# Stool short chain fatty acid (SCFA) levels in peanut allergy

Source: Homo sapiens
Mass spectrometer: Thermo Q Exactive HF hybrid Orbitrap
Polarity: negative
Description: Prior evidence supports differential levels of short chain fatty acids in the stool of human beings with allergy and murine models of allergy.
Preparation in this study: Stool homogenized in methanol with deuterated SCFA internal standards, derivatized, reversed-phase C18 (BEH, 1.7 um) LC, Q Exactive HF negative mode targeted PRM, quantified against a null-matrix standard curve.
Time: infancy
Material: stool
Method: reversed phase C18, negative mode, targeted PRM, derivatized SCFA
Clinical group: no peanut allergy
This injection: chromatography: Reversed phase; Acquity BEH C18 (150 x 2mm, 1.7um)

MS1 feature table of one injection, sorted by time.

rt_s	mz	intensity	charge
260	159.0848	8.4e3	-
260	343.8938	8.2e3	-
260	287.9132	8.0e3	-
260	248.0402	6.8e3	-
260	181.0158	5.6e3	-
260	235.9905	2.0e4	-
260	353.8569	1.4e4	-
260	207.9842	1.3e4	-
260	171.0268	1.2e4	-
260	429.8601	1.1e4	-
260	249.0302	5.6e3	-
260	405.8767	6.8e3	-
260	354.8357	6.0e3	-
260	322.9045	5.9e3	-
261	223.9021	1.4e4	-
261	400.9097	1.1e4	-
261	254.8802	6.8e3	-
261	154.9457	6.5e3	-
261	285.9271	5.3e3	-
261	276.9224	1.0e4	-
261	181.0442	6.4e3	-
261	211.9078	6.4e3	-
261	281.9144	5.3e3	-
261	320.9039	1.4e4	-
261	298.1048	8.5e3	-
261	154.0501	8.4e3	-
261	175.9681	7.1e3	-
261	210.9497	6.7e3	-
261	203.1034	6.5e3	-
261	184.0974	5.0e3	-
261	218.9633	8.3e3	-
261	286.9701	7.2e3	-
261	316.8491	7.2e3	-
261	246.9365	6.3e3	-
261	373.9057	5.0e3	-
262	341.9060	7.2e3	-
262	393.8499	7.0e3	-
262	194.9267	6.8e3	-
262	345.9021	6.7e3	-
262	369.9222	6.4e3	-
